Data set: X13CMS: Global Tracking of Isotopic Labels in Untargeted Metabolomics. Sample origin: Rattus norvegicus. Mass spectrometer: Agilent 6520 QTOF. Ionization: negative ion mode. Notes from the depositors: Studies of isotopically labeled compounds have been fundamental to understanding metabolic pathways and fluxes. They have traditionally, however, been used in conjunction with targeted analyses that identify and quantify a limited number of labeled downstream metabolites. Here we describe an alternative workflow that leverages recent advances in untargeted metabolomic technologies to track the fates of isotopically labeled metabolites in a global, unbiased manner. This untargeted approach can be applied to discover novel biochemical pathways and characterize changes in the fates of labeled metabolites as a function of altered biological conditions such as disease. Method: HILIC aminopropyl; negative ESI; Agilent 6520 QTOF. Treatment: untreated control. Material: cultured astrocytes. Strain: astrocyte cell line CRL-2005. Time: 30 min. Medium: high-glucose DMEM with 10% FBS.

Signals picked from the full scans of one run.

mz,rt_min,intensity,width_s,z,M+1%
211.066,11.77,2.7e3,9,-,-
157.121,11.77,2.5e3,163,-,-
301.091,11.78,4.6e3,9,-,-
147.049,11.78,3.9e3,41,-,-
168.017,11.80,4.0e3,38,-,-
286.097,11.83,3.3e3,70,-,-
200.077,11.83,2.6e3,57,-,-
288.086,11.83,2.5e3,18,-,-
330.113,11.85,3.0e3,20,-,-
157.010,11.86,3.2e3,16,-,-
202.119,11.88,3.2e3,17,-,-
582.199,11.89,3.1e3,50,-,-
235.072,11.91,9.8e3,67,-,-
131.068,11.91,6.2e3,7,-,-
145.031,11.91,3.7e3,36,-,-
226.071,11.93,3.3e3,100,-,-
208.070,11.94,3.8e3,226,-,-
311.113,11.96,3.1e3,20,-,-
376.139,11.96,2.9e3,55,-,-
388.160,11.99,3.3e3,20,-,-
352.138,12.00,3.2e3,14,-,-
172.957,12.02,5.3e3,85,-,-
244.102,12.02,2.8e3,16,-,-
227.079,12.02,2.5e3,15,-,-
301.147,12.07,3.6e3,6,-,-
256.234,12.10,1.4e4,340,-,-
351.149,12.13,2.8e3,52,-,-
343.139,12.13,2.5e3,22,-,-
318.126,12.13,2.5e3,12,-,-
315.132,12.14,2.8e3,8,-,-
271.086,12.16,6.2e3,230,-,-
99.008,12.16,5.6e3,75,-,-
281.246,12.16,4.6e3,313,-,-
156.999,12.16,3.4e3,23,-,-
76.970,12.18,1.1e4,142,-,-
95.980,12.19,3.7e3,112,-,-
428.255,12.19,3.0e3,30,-,-
246.076,12.19,2.8e3,39,-,-
286.100,12.21,2.8e3,107,-,-
217.052,12.21,2.7e3,28,-,-
214.067,12.24,5.2e3,62,-,-
301.095,12.25,8.3e3,47,-,-
378.136,12.25,4.1e3,33,-,-
442.163,12.25,2.7e3,63,-,-
244.099,12.25,2.6e3,12,-,-
156.063,12.27,3.9e3,99,-,-
509.181,12.30,4.3e3,51,-,-
303.147,12.30,3.3e3,8,-,-
243.177,12.32,1.1e4,35,-,-
219.075,12.32,3.8e3,48,-,-
318.132,12.32,2.6e3,8,-,-
152.042,12.35,7.5e3,58,-,-
309.112,12.36,3.6e3,100,-,-
315.137,12.38,3.6e3,14,-,-
157.002,12.41,3.1e3,5,-,-
269.122,12.43,5.9e3,48,-,-
338.126,12.43,2.5e3,71,-,-
220.065,12.44,2.8e3,44,-,-
299.082,12.46,5.6e3,30,-,-
260.986,12.47,4.0e3,10,-,-
190.052,12.47,2.7e3,28,-,-
303.147,12.49,2.5e3,13,-,-
227.075,12.52,3.8e3,50,-,-
156.998,12.52,3.5e3,16,-,-
454.145,12.55,2.6e3,42,-,-
284.265,12.57,7.8e3,344,-,-
317.135,12.57,6.2e3,51,-,-
465.217,12.58,5.3e3,48,-,-
263.054,12.58,2.4e3,10,-,-
284.114,12.61,5.7e3,42,-,-
305.094,12.61,3.2e3,46,-,-
260.982,12.64,6.2e3,98,-,-
698.295,12.64,2.8e3,30,-,-
194.988,12.64,2.5e3,211,-,-
244.102,12.64,2.5e3,24,-,-
487.173,12.66,6.3e3,112,1,32
132.066,12.66,4.0e3,130,-,-
315.140,12.66,3.7e3,36,-,-
131.064,12.68,1.4e4,125,-,-
567.230,12.68,2.8e3,29,1,34
618.268,12.68,2.8e3,40,-,-
589.213,12.69,2.5e3,33,-,-
654.335,12.72,3.1e3,26,1,29
177.038,12.72,3.0e3,36,-,-
253.215,12.72,2.4e3,203,-,-
436.162,12.74,8.3e3,35,-,-
392.198,12.74,6.5e3,36,-,-
676.316,12.74,4.1e3,28,1,36
318.125,12.74,4.0e3,32,-,-
513.200,12.74,3.9e3,37,-,-
243.174,12.74,2.5e3,7,-,-
332.106,12.75,1.0e4,37,-,-
329.108,12.75,6.2e3,44,-,-
330.108,12.75,3.3e3,44,-,-
263.050,12.75,3.3e3,26,-,-
262.129,12.75,3.1e3,40,-,-
258.981,12.77,6.1e3,103,1,13
201.037,12.77,5.1e3,38,-,-
472.174,12.79,9.2e3,30,1,24
297.135,12.80,7.4e3,28,-,-
